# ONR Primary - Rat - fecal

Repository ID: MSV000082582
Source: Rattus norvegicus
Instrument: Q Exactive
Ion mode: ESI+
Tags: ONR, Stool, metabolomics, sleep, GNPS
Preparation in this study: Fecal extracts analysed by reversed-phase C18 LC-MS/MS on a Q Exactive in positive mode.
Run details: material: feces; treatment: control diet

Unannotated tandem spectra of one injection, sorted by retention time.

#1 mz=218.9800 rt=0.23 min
72.081; I=0.7 | 84.081; I=3.0 | 84.960; I=7.1 | 116.988; I=0.7 | 129.102; I=0.6 | 130.086; I=1.5 | 134.999; I=3.0 | 147.113; I=0.6
148.060; I=1.1 | 153.010; I=1.1 | 162.994; I=2.9 | 172.978; I=3.1 | 182.962; I=1.1 | 190.953; I=0.6 | 190.989; I=19.3 | 191.990; I=2.7
200.973; I=15.8 | 201.974; I=2.0 | 218.984; I=100.0

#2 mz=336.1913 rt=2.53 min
72.081; I=53.1 | 84.081; I=35.5 | 143.118; I=100.0 | 175.123; I=25.8 | 207.064; I=24.5 | 249.124; I=31.8 | 319.166; I=29.7

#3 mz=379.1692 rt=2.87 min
52.075; I=2.2 | 86.097; I=10.6 | 279.116; I=11.4 | 332.174; I=11.5 | 379.169; I=100.0

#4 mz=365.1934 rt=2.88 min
84.081; I=5.1 | 84.982; I=5.1 | 173.130; I=7.7 | 195.084; I=7.1 | 224.196; I=5.5 | 235.087; I=12.9 | 263.751; I=5.4 | 278.999; I=5.2
347.073; I=8.6 | 365.194; I=100.0

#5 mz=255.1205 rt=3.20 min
77.075; I=4.5 | 82.065; I=10.9 | 84.960; I=5.0 | 87.904; I=4.2 | 158.928; I=7.2 | 172.928; I=5.9 | 173.052; I=5.0 | 176.939; I=7.0
204.933; I=9.7 | 232.929; I=25.4 | 255.119; I=100.0

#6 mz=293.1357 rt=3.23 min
64.974; I=4.3 | 73.963; I=5.1 | 109.912; I=5.1 | 124.996; I=5.7 | 138.152; I=5.5 | 168.102; I=13.3 | 174.837; I=5.3 | 193.869; I=7.1
233.270; I=5.1 | 247.076; I=11.9 | 293.135; I=100.0

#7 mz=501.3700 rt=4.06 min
73.977; I=4.5 | 80.913; I=5.1 | 112.087; I=10.3 | 202.014; I=5.9 | 501.366; I=100.0

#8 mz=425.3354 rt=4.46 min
65.066; I=5.8 | 81.070; I=9.9 | 95.085; I=7.5 | 107.085; I=14.1 | 147.982; I=6.3 | 149.133; I=7.8 | 154.853; I=6.6 | 165.129; I=7.0
182.819; I=6.2 | 289.697; I=6.9 | 414.144; I=6.4 | 425.337; I=100.0

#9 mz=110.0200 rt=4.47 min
67.055; I=7.1 | 72.937; I=3.6 | 77.999; I=11.2 | 87.004; I=100.0 | 88.004; I=6.9 | 96.009; I=9.9 | 97.010; I=3.8

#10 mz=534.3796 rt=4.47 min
84.081; I=22.6 | 140.068; I=11.1 | 144.102; I=100.0 | 362.233; I=5.9 | 411.222; I=4.1 | 429.231; I=4.9 | 447.241; I=16.8 | 465.253; I=24.6
534.381; I=10.3

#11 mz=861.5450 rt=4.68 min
431.277; I=13.0 | 453.259; I=100.0 | 454.262; I=15.1

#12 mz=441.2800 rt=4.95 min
81.070; I=4.2 | 95.086; I=6.0 | 107.086; I=11.9 | 109.102; I=4.3 | 119.086; I=3.2 | 121.102; I=4.2 | 123.117; I=3.1 | 133.101; I=4.2
147.117; I=4.1 | 149.096; I=4.8 | 159.117; I=5.2 | 161.133; I=3.5 | 173.132; I=5.2 | 251.903; I=3.3 | 441.282; I=100.0

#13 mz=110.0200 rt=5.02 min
67.054; I=8.1 | 72.938; I=3.6 | 77.999; I=10.6 | 81.070; I=3.6 | 87.004; I=100.0 | 88.004; I=7.1 | 96.009; I=13.5

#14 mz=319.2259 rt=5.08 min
93.070; I=6.3 | 109.101; I=9.8 | 123.117; I=12.7 | 133.102; I=6.3 | 144.016; I=6.2 | 149.096; I=6.9 | 151.112; I=31.6 | 163.112; I=8.0
199.148; I=8.6 | 255.211; I=51.4 | 273.221; I=100.0 | 301.215; I=44.8 | 319.230; I=63.3

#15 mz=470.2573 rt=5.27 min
80.948; I=9.2 | 429.231; I=27.8 | 447.242; I=100.0 | 448.245; I=13.1

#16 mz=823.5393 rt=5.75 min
56.029; I=3.8 | 146.840; I=3.5 | 311.240; I=4.3 | 368.304; I=4.5 | 413.238; I=45.3 | 431.247; I=79.9 | 449.258; I=100.0 | 467.265; I=7.3

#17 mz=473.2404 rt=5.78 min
80.948; I=100.0 | 82.945; I=13.0 | 121.101; I=3.6 | 409.311; I=7.2 | 413.236; I=3.1 | 431.247; I=6.6 | 432.251; I=6.3 | 437.264; I=13.9
449.258; I=11.0 | 450.262; I=9.2

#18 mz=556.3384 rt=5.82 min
155.079; I=4.9 | 448.314; I=14.5 | 492.341; I=100.0 | 493.346; I=12.9 | 556.339; I=30.8

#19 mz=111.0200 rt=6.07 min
77.999; I=4.1 | 87.004; I=100.0 | 88.004; I=94.2 | 89.002; I=15.5 | 96.009; I=4.7 | 97.010; I=55.2 | 98.008; I=4.4

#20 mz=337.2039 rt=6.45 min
56.921; I=2.3 | 177.001; I=3.5 | 178.990; I=2.9 | 192.955; I=3.4 | 319.194; I=25.9 | 337.205; I=100.0

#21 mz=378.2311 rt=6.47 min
319.194; I=13.5 | 337.205; I=100.0 | 338.208; I=4.6 | 355.217; I=19.8

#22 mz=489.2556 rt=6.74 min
57.055; I=4.3 | 82.945; I=17.2 | 90.977; I=28.7 | 118.930; I=4.8 | 164.995; I=4.4 | 261.935; I=4.2 | 284.969; I=5.9 | 306.017; I=4.8
420.819; I=6.0 | 421.269; I=100.0 | 421.318; I=7.3 | 422.273; I=11.1 | 489.259; I=22.1

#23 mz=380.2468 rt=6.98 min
61.926; I=4.8 | 185.012; I=8.7 | 196.972; I=5.5 | 199.027; I=6.5 | 203.021; I=6.4 | 321.210; I=59.3 | 339.184; I=9.9 | 339.221; I=100.0
357.230; I=45.3 | 380.244; I=5.3

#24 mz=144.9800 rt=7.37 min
62.929; I=19.2 | 103.956; I=13.7 | 121.966; I=100.0 | 144.982; I=5.6

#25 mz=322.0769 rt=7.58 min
185.890; I=3.2 | 281.051; I=11.3 | 283.031; I=13.8 | 299.062; I=100.0 | 300.062; I=15.5

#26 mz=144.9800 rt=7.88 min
62.929; I=17.4 | 103.956; I=11.2 | 121.966; I=100.0 | 144.982; I=5.6

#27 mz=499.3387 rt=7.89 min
90.977; I=21.7 | 158.964; I=19.3 | 189.055; I=4.1 | 226.952; I=6.3 | 233.290; I=3.6 | 499.339; I=100.0

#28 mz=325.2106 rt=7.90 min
61.904; I=3.8 | 119.127; I=5.6 | 167.143; I=5.0 | 184.889; I=11.2 | 202.085; I=5.2 | 230.991; I=4.8 | 260.929; I=4.9 | 261.895; I=10.9
270.183; I=5.6 | 299.677; I=5.2 | 325.211; I=100.0

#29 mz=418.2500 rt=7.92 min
64.978; I=6.3 | 84.104; I=4.3 | 403.225; I=100.0 | 404.227; I=6.5 | 418.248; I=69.5

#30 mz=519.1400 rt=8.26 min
72.975; I=6.3 | 73.047; I=11.9 | 90.977; I=13.5 | 91.057; I=11.7 | 149.045; I=11.8 | 167.056; I=47.0 | 239.095; I=9.0 | 281.052; I=12.2
299.061; I=100.0 | 344.977; I=10.5 | 359.029; I=8.3
